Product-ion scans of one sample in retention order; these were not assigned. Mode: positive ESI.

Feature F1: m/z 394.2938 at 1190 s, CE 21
Ion m/z    height (%)
150.027    33.5
169.142    29.9
174.932    26.9
191.187    28.9
209.117    100.0
274.968    26.1
305.688    31.5
394.297    44.1

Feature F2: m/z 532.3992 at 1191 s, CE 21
Ion m/z    height (%)
142.123    100.0
155.803    27.7
215.821    26.7
353.959    27.1
532.392    26.2

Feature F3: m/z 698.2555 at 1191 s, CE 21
Ion m/z    height (%)
102.128    27.1
106.909    21.1
126.083    20.7
213.819    18.6
221.084    35.6
239.095    31.2
281.053    21.3
295.103    32.8
325.793    21.4
698.255    100.0

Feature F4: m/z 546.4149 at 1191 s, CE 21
Ion m/z    height (%)
156.138    100.0
165.034    22.1
323.970    21.3
474.328    27.4
528.010    23.7

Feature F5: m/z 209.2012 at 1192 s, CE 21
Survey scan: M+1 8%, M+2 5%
Ion m/z    height (%)
149.023    4.1
167.034    0.8
209.201    100.0

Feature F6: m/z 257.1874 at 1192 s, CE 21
Ion m/z    height (%)
78.931     0.8
123.049    0.8
125.107    0.8
195.013    2.2
196.005    0.8
198.031    0.8
257.187    100.0

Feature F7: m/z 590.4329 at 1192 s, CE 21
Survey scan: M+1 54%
Ion m/z    height (%)
102.128    100.0
111.038    13.2
295.119    12.4
330.844    14.4
437.297    14.3
590.429    37.9

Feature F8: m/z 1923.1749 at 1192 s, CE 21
Ion m/z    height (%)
155.190    79.7
253.238    77.8
536.062    79.7
565.840    81.8
687.486    97.1
827.035    85.9
1319.641   89.1
1452.702   100.0

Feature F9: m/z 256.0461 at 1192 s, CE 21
Ion m/z    height (%)
125.108    10.7
194.009    62.6
256.046    100.0

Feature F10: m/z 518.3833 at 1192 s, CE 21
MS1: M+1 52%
Ion m/z    height (%)
98.964     19.4
128.107    100.0
191.061    18.6
289.297    20.9

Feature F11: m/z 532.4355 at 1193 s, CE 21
Ion m/z    height (%)
61.488     26.7
67.670     27.0
75.096     24.8
80.436     22.4
93.176     20.4
102.569    25.7
138.395    22.8
142.123    100.0
158.416    23.9
264.810    20.2

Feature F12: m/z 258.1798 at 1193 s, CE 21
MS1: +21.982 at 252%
Ion m/z    height (%)
110.108    2.8
159.078    3.0
164.918    3.0
170.867    3.3
196.005    9.4
254.928    2.8
258.179    100.0

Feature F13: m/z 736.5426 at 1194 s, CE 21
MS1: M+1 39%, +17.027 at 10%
Ion m/z    height (%)
139.110    2.5
223.907    2.9
255.856    2.9
463.301    2.7
496.705    2.7
551.323    5.7
607.389    12.4
655.733    2.5
663.455    12.2
736.543    100.0

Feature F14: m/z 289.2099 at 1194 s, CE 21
Ion m/z    height (%)
63.952     10.4
88.112     100.0
181.039    9.4
190.085    10.6
252.924    9.6

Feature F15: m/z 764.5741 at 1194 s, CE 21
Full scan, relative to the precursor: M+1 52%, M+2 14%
Ion m/z    height (%)
102.128    100.0
103.131    24.1
131.893    13.1
359.800    17.2
389.777    13.6
624.993    14.7

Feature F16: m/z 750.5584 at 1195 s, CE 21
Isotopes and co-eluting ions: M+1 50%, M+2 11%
Ion m/z    height (%)
88.112     100.0
607.390    1.3
750.558    55.9

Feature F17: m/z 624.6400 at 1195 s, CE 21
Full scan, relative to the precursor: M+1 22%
Ion m/z    height (%)
88.112     100.0
197.100    5.9
221.085    10.2
239.095    11.4
295.103    8.9
299.305    9.3
513.249    6.4
537.534    8.5
565.564    19.1
624.636    48.1

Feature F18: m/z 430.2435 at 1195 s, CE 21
Ion m/z    height (%)
55.044     5.7
60.081     22.0
64.977     14.1
87.935     6.2
89.001     6.5
158.964    100.0
257.725    5.9
332.367    6.1
427.692    7.2
430.244    68.0

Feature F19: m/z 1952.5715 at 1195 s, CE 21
Ion m/z    height (%)
156.110    61.9
310.289    63.0
398.566    72.0
511.250    72.5
568.005    71.1
581.672    79.6
1469.198   100.0

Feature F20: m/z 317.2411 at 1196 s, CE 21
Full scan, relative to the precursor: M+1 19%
Ion m/z    height (%)
102.128    100.0
118.069    7.3
153.939    7.2
223.776    7.8

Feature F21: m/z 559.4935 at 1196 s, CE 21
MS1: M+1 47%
Ion m/z    height (%)
59.961     34.4
65.896     33.3
105.983    35.9
170.154    100.0
322.173    39.8
392.180    35.9

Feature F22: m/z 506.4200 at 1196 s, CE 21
Ion m/z    height (%)
116.107    100.0
133.032    66.1
318.966    66.2
373.915    64.2

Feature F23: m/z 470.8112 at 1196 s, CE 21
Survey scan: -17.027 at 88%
Ion m/z    height (%)
67.364     60.1
72.845     61.4
87.423     56.3
90.652     51.6
102.527    52.0
120.800    62.0
191.895    49.5
224.328    50.9
363.791    100.0
417.686    54.0

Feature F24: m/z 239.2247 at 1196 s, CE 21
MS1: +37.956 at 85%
Ion m/z    height (%)
65.966     9.9
74.877     9.2
102.128    100.0

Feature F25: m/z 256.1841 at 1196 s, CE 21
Ion m/z    height (%)
194.009    4.4
256.184    100.0

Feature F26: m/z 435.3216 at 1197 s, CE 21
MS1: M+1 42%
Ion m/z    height (%)
70.971     22.4
148.831    29.5
306.355    36.9
317.043    30.8
435.325    100.0

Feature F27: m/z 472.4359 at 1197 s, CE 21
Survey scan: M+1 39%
Ion m/z    height (%)
51.019     30.0
102.128    100.0
250.108    31.6
286.692    41.4
370.072    30.8

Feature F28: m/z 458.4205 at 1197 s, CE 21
Ion m/z    height (%)
59.081     84.5
62.496     100.0
96.850     83.7
106.506    92.0
268.876    95.6

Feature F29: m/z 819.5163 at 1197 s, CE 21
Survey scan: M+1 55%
Ion m/z    height (%)
156.175    100.0
267.091    65.1
271.879    70.6
421.821    69.1
508.508    73.9

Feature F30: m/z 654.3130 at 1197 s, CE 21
Ion m/z    height (%)
84.938     12.7
88.112     100.0
229.768    14.3
254.767    14.4
335.301    13.2
426.946    13.9
470.497    14.3

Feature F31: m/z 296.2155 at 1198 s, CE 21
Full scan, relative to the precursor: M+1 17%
Ion m/z    height (%)
83.086     1.1
90.977     1.0
125.107    20.2
207.186    43.1
296.216    100.0

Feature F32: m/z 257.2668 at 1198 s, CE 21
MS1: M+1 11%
Ion m/z    height (%)
174.905    0.9
195.013    1.8
196.005    1.4
210.966    1.0
236.047    0.9
257.267    100.0

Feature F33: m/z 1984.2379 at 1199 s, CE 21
Ion m/z    height (%)
178.777    78.5
356.341    76.7
400.899    71.7
526.013    80.8
824.086    73.9
1106.179   77.3
1186.842   100.0
1222.027   78.3
1830.103   97.1

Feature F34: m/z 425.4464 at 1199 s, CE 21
Ion m/z    height (%)
53.057     36.1
60.074     36.4
88.112     42.3
136.110    46.9
143.840    41.6
206.216    40.0
266.114    37.1
296.269    36.6
365.790    100.0
414.152    41.5

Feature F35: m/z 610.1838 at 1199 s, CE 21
Ion m/z    height (%)
90.945     10.1
166.986    10.0
239.095    12.2
241.188    10.4
353.720    12.4
355.070    86.3
404.880    10.5
478.206    10.8
537.534    18.4
610.183    100.0

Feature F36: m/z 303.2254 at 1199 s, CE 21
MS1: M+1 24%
Ion m/z    height (%)
60.924     7.1
88.112     7.8
102.128    100.0
144.915    8.0

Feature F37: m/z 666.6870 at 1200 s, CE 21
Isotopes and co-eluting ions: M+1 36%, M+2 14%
Ion m/z    height (%)
84.937     5.7
102.128    100.0
106.855    5.7
142.107    6.4
285.172    5.8
347.791    6.0
359.438    5.6
554.340    8.2
565.564    15.1
666.688    20.3

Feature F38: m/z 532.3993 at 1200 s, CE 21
Ion m/z    height (%)
79.012     35.4
138.976    32.0
142.123    100.0
143.169    28.8
258.100    29.1
476.407    31.1

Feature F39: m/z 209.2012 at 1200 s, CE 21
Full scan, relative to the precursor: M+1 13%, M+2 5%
Ion m/z    height (%)
149.023    3.8
167.034    0.7
209.201    100.0

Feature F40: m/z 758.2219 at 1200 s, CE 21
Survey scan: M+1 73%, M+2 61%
Ion m/z    height (%)
149.045    10.8
203.086    13.9
281.051    12.3
299.061    29.6
355.070    11.8
359.029    15.6
415.037    11.7
429.089    12.2
503.107    10.2
758.222    100.0

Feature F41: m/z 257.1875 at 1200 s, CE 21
Ion m/z    height (%)
66.055     0.8
195.013    4.1
196.005    1.0
257.188    100.0

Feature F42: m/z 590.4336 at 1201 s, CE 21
Ion m/z    height (%)
64.995     12.5
71.997     14.2
102.128    100.0
203.085    61.6
219.756    13.0
282.254    13.7
426.719    15.8
532.134    13.7
562.841    13.9
590.430    35.1

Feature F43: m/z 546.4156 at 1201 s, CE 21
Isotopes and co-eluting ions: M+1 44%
Ion m/z    height (%)
82.053     47.4
156.138    100.0
167.994    51.8
350.829    47.4

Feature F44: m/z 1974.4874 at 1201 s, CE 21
Ion m/z    height (%)
695.697    100.0
1026.284   91.9

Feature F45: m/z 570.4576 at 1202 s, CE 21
Ion m/z    height (%)
89.060     38.6
133.086    43.0
220.856    16.9
259.135    18.1
317.942    18.1
371.227    37.1
391.814    16.7
483.459    15.9
496.359    15.1
570.459    100.0

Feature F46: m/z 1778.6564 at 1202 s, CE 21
Ion m/z    height (%)
159.384    76.0
160.147    73.8
193.234    81.6
200.917    93.8
219.131    80.4
258.135    69.3
1211.007   79.5
1582.299   89.0
1587.054   100.0

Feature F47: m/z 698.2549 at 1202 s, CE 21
Ion m/z    height (%)
221.084    39.0
239.095    23.1
295.103    48.0
299.060    21.5
311.850    20.3
354.940    17.7
369.122    34.4
474.684    25.2
698.253    100.0

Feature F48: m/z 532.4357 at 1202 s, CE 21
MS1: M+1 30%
Ion m/z    height (%)
89.115     25.6
127.110    25.9
127.976    23.8
142.123    100.0
152.923    23.4
224.878    24.3
347.282    23.6
368.174    23.3
448.260    25.0
521.439    23.5

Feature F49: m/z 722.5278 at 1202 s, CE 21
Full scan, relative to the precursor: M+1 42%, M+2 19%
Ion m/z    height (%)
79.954     2.5
87.916     2.6
452.750    2.2
495.266    13.7
518.234    2.7
551.328    23.0
554.328    2.7
607.391    30.7
663.452    31.8
722.526    100.0

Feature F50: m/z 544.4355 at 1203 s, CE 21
Ion m/z    height (%)
84.099     48.7
102.127    56.1
154.159    71.0
224.021    67.6
227.083    100.0
299.983    53.8
410.740    60.9

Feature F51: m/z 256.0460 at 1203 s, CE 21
Ion m/z    height (%)
125.107    10.6
194.009    57.1
256.046    100.0

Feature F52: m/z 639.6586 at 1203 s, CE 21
Ion m/z    height (%)
102.128    100.0
103.131    22.3
232.209    12.1
340.335    12.2
531.591    13.7
566.567    15.8
585.864    12.6
639.657    37.7

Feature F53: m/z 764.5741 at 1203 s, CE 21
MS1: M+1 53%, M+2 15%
Ion m/z    height (%)
102.128    100.0
607.390    1.1
663.453    1.6
764.574    36.0

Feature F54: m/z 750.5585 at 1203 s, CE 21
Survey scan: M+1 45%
Ion m/z    height (%)
88.112     100.0
607.389    1.2
663.454    1.1
750.558    53.1

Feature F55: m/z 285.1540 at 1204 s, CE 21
Ion m/z    height (%)
52.898     8.2
80.948     8.4
82.957     7.5
90.976     9.2
116.966    33.4
159.013    65.8
201.060    40.4
241.091    27.1
243.107    87.8
285.153    100.0

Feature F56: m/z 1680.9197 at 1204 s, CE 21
Ion m/z    height (%)
156.490    66.9
296.717    84.0
298.697    70.9
631.315    74.9
696.767    72.3
849.595    100.0
1188.481   85.3
1218.893   85.0
1369.374   96.2
1617.351   87.9

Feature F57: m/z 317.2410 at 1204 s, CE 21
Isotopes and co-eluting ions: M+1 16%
Ion m/z    height (%)
86.864     8.5
102.128    100.0
111.035    9.0
258.986    8.4

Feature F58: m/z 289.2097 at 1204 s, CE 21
Ion m/z    height (%)
88.112     100.0
167.179    11.3
178.793    13.1
229.826    11.7

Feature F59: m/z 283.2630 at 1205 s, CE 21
Ion m/z    height (%)
51.003     6.8
73.033     8.2
88.871     6.7
89.060     9.2
133.086    9.1
283.263    100.0

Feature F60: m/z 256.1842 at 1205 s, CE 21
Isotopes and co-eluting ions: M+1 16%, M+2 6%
Ion m/z    height (%)
125.107    0.6
194.009    4.4
256.184    100.0

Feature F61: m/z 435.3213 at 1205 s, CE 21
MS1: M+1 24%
Ion m/z    height (%)
63.035     27.4
98.007     25.8
155.126    24.0
227.165    27.3
233.185    25.4
302.961    23.7
303.925    23.8
435.325    100.0

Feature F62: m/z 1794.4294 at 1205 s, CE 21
Ion m/z    height (%)
181.824    83.7
205.011    88.9
262.539    99.2
269.596    81.4
393.375    94.6
624.967    100.0
860.822    88.4
1125.647   84.7
1244.676   86.6
1338.992   93.3

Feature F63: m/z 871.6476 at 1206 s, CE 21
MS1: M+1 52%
Ion m/z    height (%)
142.892    7.2
209.201    100.0
212.854    7.1
272.816    7.9
428.814    7.1
563.556    8.6
601.813    7.8
817.859    7.9

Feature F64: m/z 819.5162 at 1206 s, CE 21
Ion m/z    height (%)
132.134    86.7
156.974    100.0
208.914    82.0
235.953    88.4
484.282    88.5
668.900    95.8
810.013    97.6

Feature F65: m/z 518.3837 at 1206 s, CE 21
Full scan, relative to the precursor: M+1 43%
Ion m/z    height (%)
60.017     23.4
73.890     24.3
128.107    100.0
130.941    26.6
220.084    24.4
257.290    25.0

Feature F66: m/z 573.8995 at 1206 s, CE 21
Ion m/z    height (%)
71.994     100.0
253.852    98.8
271.169    98.5
465.971    94.8

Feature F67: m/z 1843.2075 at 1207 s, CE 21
Ion m/z    height (%)
172.460    94.6
173.684    86.2
202.539    88.3
306.663    85.2
363.135    90.3
414.328    90.1
524.126    91.7
677.752    100.0
1277.075   95.6
1506.093   94.5

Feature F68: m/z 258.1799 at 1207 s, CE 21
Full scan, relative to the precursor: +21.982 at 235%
Ion m/z    height (%)
50.994     3.4
196.004    8.4
202.927    3.0
211.083    2.8
258.179    100.0

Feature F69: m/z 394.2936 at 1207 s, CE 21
Ion m/z    height (%)
66.988     43.1
74.015     48.2
110.024    46.6
144.812    41.0
149.023    51.7
150.026    69.3
209.118    100.0
306.342    49.3
344.425    42.1
370.792    44.3

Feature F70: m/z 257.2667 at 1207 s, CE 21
Ion m/z    height (%)
76.039     1.0
86.098     1.0
88.076     1.3
163.915    1.0
170.889    1.0
195.013    2.8
196.005    1.4
257.267    100.0

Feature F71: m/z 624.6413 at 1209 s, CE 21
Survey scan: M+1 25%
Ion m/z    height (%)
88.112     100.0
89.087     12.5
89.862     13.2
143.184    12.5
208.837    11.6
241.966    12.3
307.128    11.6
354.055    12.5
513.257    24.5
569.319    18.4

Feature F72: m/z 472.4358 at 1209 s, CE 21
Ion m/z    height (%)
56.476     53.0
60.081     46.4
61.796     44.2
63.804     47.5
80.733     55.6
82.258     52.6
85.298     50.0
102.128    100.0
162.527    54.7
389.888    49.7

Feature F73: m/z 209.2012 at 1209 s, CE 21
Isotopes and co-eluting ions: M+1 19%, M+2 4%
Ion m/z    height (%)
149.023    4.2
167.034    0.6
209.201    100.0

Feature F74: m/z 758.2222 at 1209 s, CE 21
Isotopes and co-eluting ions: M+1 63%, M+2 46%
Ion m/z    height (%)
149.045    11.6
281.050    15.4
299.062    34.5
341.018    8.3
355.069    16.2
359.028    15.4
415.038    12.4
429.088    11.8
503.108    10.0
758.221    100.0

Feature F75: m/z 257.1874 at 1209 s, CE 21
Ion m/z    height (%)
113.891    0.8
195.012    2.6
196.005    1.2
257.188    100.0

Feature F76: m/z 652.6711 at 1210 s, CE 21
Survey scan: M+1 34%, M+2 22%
Ion m/z    height (%)
88.112     100.0
130.971    6.1
150.997    6.3
259.723    6.9
474.925    6.5
537.529    6.8
593.595    8.4
618.258    7.0
632.831    6.6
652.671    44.4

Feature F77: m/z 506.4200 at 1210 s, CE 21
Ion m/z    height (%)
70.995     46.9
84.958     46.6
102.128    100.0
116.107    48.0
180.227    66.9
386.276    42.7

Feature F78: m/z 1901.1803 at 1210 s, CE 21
Ion m/z    height (%)
169.631    100.0
186.251    89.7
359.858    89.4
424.303    90.1
443.815    79.7
478.564    88.2
1252.359   99.5

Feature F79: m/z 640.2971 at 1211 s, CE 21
Ion m/z    height (%)
102.128    100.0
105.893    17.7
164.850    16.3
165.050    13.7
165.986    15.2
199.141    14.3
234.283    14.8
289.855    15.3

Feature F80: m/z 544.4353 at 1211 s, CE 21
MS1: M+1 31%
Ion m/z    height (%)
57.897     73.0
63.007     92.4
125.005    80.5
154.160    95.1
163.825    74.4
227.084    100.0

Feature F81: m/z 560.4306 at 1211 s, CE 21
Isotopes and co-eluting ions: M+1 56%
Ion m/z    height (%)
102.128    70.4
148.186    57.5
170.153    100.0
509.109    66.8

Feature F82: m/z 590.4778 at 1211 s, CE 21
Ion m/z    height (%)
102.128    100.0
229.092    14.1
347.994    12.7
357.832    13.2
432.901    12.2
505.759    11.6

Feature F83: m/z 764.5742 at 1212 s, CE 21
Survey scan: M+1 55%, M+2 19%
Ion m/z    height (%)
102.128    100.0
607.392    1.0
764.574    34.9

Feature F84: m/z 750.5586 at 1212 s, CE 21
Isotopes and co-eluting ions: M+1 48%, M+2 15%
Ion m/z    height (%)
88.112     100.0
663.452    1.5
750.558    57.9

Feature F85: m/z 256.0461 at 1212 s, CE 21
Ion m/z    height (%)
88.076     8.9
125.107    10.2
194.009    64.8
256.046    100.0

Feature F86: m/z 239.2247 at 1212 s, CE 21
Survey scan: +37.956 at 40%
Ion m/z    height (%)
102.128    100.0
133.086    6.4
133.907    7.3

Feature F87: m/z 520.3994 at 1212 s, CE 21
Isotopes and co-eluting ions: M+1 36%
Ion m/z    height (%)
102.128    100.0
174.186    97.7
176.851    84.1
329.799    79.2
397.941    77.5
402.034    79.0
456.814    76.3

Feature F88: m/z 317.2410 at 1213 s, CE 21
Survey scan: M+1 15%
Ion m/z    height (%)
102.128    100.0
196.092    11.1
208.967    9.2
284.799    11.0

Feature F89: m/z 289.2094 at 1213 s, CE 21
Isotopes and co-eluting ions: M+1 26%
Ion m/z    height (%)
53.010     10.3
64.020     9.9
88.112     100.0
124.001    9.3
191.179    11.2

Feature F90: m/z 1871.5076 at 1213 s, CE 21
Ion m/z    height (%)
173.091    81.8
495.828    88.9
513.659    86.2
771.299    88.6
981.441    78.2
1017.498   75.4
1088.012   77.6
1437.501   78.3
1624.451   100.0
1781.910   96.1

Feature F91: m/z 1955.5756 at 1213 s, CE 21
Ion m/z    height (%)
172.663    83.9
239.101    79.2
252.820    70.7
265.443    87.1
365.570    82.5
400.455    90.9
536.524    97.4
1724.448   100.0

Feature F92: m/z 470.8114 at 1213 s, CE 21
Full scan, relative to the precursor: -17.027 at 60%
Ion m/z    height (%)
138.038    66.0
184.030    59.7
191.036    73.2
363.789    71.5
375.654    67.0
408.788    100.0
413.265    95.0

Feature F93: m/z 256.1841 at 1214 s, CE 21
Ion m/z    height (%)
125.107    0.8
194.009    3.8
256.184    100.0

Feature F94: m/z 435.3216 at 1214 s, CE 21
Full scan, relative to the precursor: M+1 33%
Ion m/z    height (%)
52.921     30.0
64.952     30.1
75.929     30.7
129.913    27.2
131.966    31.2
141.964    28.9
156.833    29.4
221.079    28.4
350.939    29.9
435.324    100.0

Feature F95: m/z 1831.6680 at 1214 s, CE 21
Ion m/z    height (%)
167.750    74.3
218.272    79.2
243.002    91.5
418.821    73.5
1550.368   100.0

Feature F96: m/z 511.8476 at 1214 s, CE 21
Ion m/z    height (%)
79.068     76.1
105.894    67.5
327.201    100.0
469.797    85.7

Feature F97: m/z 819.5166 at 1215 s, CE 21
Ion m/z    height (%)
85.667     70.1
139.274    82.8
156.175    100.0
223.184    70.1

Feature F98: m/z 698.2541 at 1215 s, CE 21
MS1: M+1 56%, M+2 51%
Ion m/z    height (%)
102.128    38.0
221.084    35.1
239.095    25.4
295.103    25.4
369.123    32.5
649.964    21.7
698.254    100.0

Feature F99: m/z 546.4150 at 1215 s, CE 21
Ion m/z    height (%)
72.891     36.0
153.975    43.5
156.138    100.0
203.105    35.6
274.135    42.7
335.179    43.1
448.922    36.0

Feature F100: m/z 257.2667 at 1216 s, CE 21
Ion m/z    height (%)
92.092     1.1
123.865    1.0
143.952    0.9
164.151    0.9
174.021    0.9
195.013    2.4
196.006    2.0
233.002    1.0
245.926    1.0
257.267    100.0

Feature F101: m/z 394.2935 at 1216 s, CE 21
Ion m/z    height (%)
68.973     45.4
102.857    38.8
138.031    38.3
149.023    39.3
150.027    100.0
151.028    60.3
152.032    40.2
209.118    82.0
350.146    40.5
394.297    74.5

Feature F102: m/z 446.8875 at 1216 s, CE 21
Ion m/z    height (%)
75.105     37.3
124.099    31.2
149.023    67.7
152.922    38.0
174.938    100.0
330.975    39.8
354.351    37.9
425.344    42.5

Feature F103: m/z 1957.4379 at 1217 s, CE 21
Ion m/z    height (%)
157.087    100.0
220.136    87.5
235.167    88.0
236.200    80.4

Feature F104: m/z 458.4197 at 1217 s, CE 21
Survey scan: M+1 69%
Ion m/z    height (%)
52.099     64.6
58.261     57.4
59.352     57.3
70.267     55.9
88.112     100.0
91.517     49.4
103.210    44.8
131.835    49.9
166.383    48.1
196.958    52.0

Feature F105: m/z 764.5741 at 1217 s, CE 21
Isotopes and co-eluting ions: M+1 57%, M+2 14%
Ion m/z    height (%)
102.128    100.0
103.131    32.2
283.741    11.4
440.371    11.4
442.654    15.2
474.335    11.4
497.295    12.7
527.233    11.4
573.001    11.7
681.828    12.0

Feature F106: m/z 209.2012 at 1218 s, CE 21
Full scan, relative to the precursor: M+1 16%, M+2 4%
Ion m/z    height (%)
149.023    3.9
167.034    0.6
209.201    100.0

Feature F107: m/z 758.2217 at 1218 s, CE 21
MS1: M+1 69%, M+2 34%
Ion m/z    height (%)
225.043    6.9
281.052    15.0
299.062    28.4
341.018    11.2
355.072    13.6
359.028    14.1
415.037    19.9
429.088    15.2
503.106    9.2
758.221    100.0

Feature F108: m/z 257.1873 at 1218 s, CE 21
Ion m/z    height (%)
53.942     0.9
72.979     0.9
117.944    0.8
125.107    0.9
181.979    0.9
194.010    1.0
195.013    2.3
196.005    1.4
241.294    0.9
257.188    100.0

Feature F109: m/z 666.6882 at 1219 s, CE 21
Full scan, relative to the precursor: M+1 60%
Ion m/z    height (%)
87.949     5.7
102.128    100.0
299.214    6.0
299.308    5.0
329.741    4.5
329.766    5.0
401.881    4.8
418.061    5.0
565.567    16.4
666.688    18.1

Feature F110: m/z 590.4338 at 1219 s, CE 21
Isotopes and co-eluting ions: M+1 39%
Ion m/z    height (%)
102.128    100.0
245.240    18.2
251.111    18.0
570.734    19.8
590.432    42.0

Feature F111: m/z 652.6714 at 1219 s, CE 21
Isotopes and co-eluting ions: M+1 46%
Ion m/z    height (%)
88.112     100.0
101.895    6.7
121.876    7.2
158.964    7.3
285.206    7.3
323.396    6.0
538.207    6.0
624.968    7.4
635.262    7.3
652.672    32.2

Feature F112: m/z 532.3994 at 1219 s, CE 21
Ion m/z    height (%)
62.042     24.2
142.123    100.0
153.107    23.5
276.129    22.7
315.679    24.5
520.871    26.2

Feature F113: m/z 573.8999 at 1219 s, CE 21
Ion m/z    height (%)
64.092     86.7
145.952    94.0
189.942    93.8
296.948    96.0
361.398    89.7
546.436    100.0

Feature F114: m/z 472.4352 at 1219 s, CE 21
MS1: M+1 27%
Ion m/z    height (%)
64.978     54.2
80.104     44.8
102.128    100.0
147.842    51.1
211.170    43.0
230.920    41.8
409.182    51.9

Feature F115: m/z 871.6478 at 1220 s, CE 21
Ion m/z    height (%)
150.863    10.5
186.001    10.6
203.085    52.6
209.201    100.0
209.951    11.3
238.274    11.7
275.007    10.9
434.377    13.2
477.184    12.2
524.460    11.0

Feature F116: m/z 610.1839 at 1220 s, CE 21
Ion m/z    height (%)
74.097     9.5
114.980    10.0
158.160    10.4
201.020    9.2
239.095    20.0
355.070    100.0
417.508    11.2
537.536    18.5
550.682    9.7
610.185    77.5

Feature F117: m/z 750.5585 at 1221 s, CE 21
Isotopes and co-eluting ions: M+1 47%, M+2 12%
Ion m/z    height (%)
88.112     100.0
663.454    1.2
750.558    55.3

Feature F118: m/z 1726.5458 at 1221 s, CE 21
Ion m/z    height (%)
177.779    84.5
208.250    98.7
276.392    76.4
624.966    87.0
628.665    88.6
654.527    87.0
870.869    97.1
1049.423   97.2
1594.615   91.8
1641.205   100.0

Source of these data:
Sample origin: Homo sapiens; human cytomegalovirus
Mass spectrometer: Thermo Orbitrap Exploris 240
Preparation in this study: Cells scraped in cold 50% methanol, two chloroform extractions, dried under nitrogen, resuspended in chloroform:methanol:isopropanol 1:1:1. Reversed-phase Kinetex C18 LC, Orbitrap Exploris 240, positive mode.
This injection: time: 72 hours post infection; material: cultured primary fibroblast cells; treatment: HCMV infection with phosphonoacetic acid; dose: 100 ug/mL; method: positive mode, reversed phase C18; strain: primary human foreskin fibroblasts (HFF)
Data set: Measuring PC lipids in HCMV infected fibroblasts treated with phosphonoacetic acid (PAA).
